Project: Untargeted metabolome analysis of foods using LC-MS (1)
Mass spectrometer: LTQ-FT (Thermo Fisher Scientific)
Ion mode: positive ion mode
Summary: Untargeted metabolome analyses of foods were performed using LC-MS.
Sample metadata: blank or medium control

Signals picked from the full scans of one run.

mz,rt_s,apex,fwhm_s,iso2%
1266.132,6124,2.8e3,41,-
639.537,6124,2.7e3,64,-
967.821,6124,2.3e3,23,-
198.185,6126,5.5e3,95,-
609.528,6126,4.8e3,70,-
1110.321,6126,3.5e3,21,-
613.836,6128,4.4e3,13,-
724.594,6128,2.9e3,43,-
1011.808,6128,2.8e3,29,-
449.378,6128,2.8e3,19,-
552.452,6128,2.7e3,13,-
401.290,6128,2.4e3,47,-
460.379,6128,2.4e3,19,-
584.474,6128,2.2e3,17,-
1013.862,6130,5.6e3,49,-
1251.151,6130,5.4e3,71,-
1264.128,6130,4.1e3,50,-
598.489,6130,3.4e3,87,-
788.609,6130,3.2e3,49,-
718.536,6130,2.7e3,21,-
422.298,6130,2.7e3,41,-
568.332,6130,2.6e3,17,-
394.606,6130,2.5e3,37,-
690.550,6132,5.3e3,29,-
1381.050,6132,4.9e3,17,-
552.444,6132,4.2e3,27,-
789.193,6132,4.1e3,23,-
694.492,6132,4.1e3,25,-
364.269,6132,3.0e3,49,-
643.569,6132,2.6e3,81,-
472.294,6132,2.6e3,52,-
500.270,6132,2.6e3,35,-
558.578,6132,2.5e3,17,-
249.206,6134,5.8e3,30,-
738.573,6134,5.7e3,35,-
667.516,6134,4.0e3,41,-
399.285,6134,3.3e3,10,-
632.349,6134,3.1e3,59,-
565.605,6134,2.6e3,21,-
463.265,6134,2.4e3,61,-
511.304,6134,2.3e3,77,-
406.243,6134,2.2e3,17,-
1073.309,6134,2.1e3,12,-
1118.865,6136,4.4e3,189,-
1252.154,6136,4.0e3,10,-
745.537,6136,4.0e3,200,-
657.566,6136,3.7e3,59,-
341.251,6136,3.4e3,51,-
537.136,6136,3.0e3,10,-
542.317,6136,2.9e3,47,-
527.070,6136,2.7e3,50,-
521.090,6136,2.4e3,23,-
518.960,6136,2.2e3,19,-
642.557,6136,2.2e3,14,-
666.582,6137,4.1e3,69,-
448.258,6137,4.1e3,105,-
424.949,6137,3.7e3,12,-
688.573,6137,3.4e3,23,-
450.786,6137,3.3e3,37,-
920.701,6137,3.0e3,20,-
450.221,6137,2.9e3,102,-
568.177,6137,2.5e3,15,-
685.525,6139,4.3e3,33,-
739.575,6139,3.3e3,64,-
396.259,6139,3.2e3,50,-
460.362,6139,3.1e3,75,-
266.232,6139,3.0e3,24,-
979.800,6139,3.0e3,37,-
449.286,6139,2.9e3,35,-
563.243,6139,2.6e3,14,-
720.563,6141,4.2e3,69,-
642.575,6141,3.2e3,30,-
953.758,6141,2.5e3,20,-
1036.879,6143,3.1e3,26,-
1015.860,6143,2.7e3,28,-
438.233,6143,2.2e3,19,-
394.586,6145,4.6e3,20,-
424.939,6145,4.5e3,16,-
519.960,6145,3.3e3,117,-
378.249,6145,3.1e3,44,-
707.585,6145,2.9e3,47,-
738.574,6147,5.1e3,22,-
613.789,6147,5.0e3,16,-
283.263,6147,4.6e3,40,-
552.411,6147,3.8e3,18,-
584.473,6149,3.0e3,18,-
484.275,6149,2.8e3,24,-
788.610,6149,2.5e3,70,-
690.520,6151,5.8e3,18,-
595.548,6151,5.2e3,32,-
493.294,6151,4.2e3,16,-
789.163,6151,3.9e3,18,-
392.264,6151,3.9e3,24,-
502.286,6151,3.4e3,60,-
472.257,6151,3.1e3,34,-
655.573,6151,2.8e3,20,-
780.161,6151,2.5e3,10,-
560.176,6151,2.3e3,18,-
1038.857,6151,2.3e3,18,-
424.944,6153,2.8e3,14,-
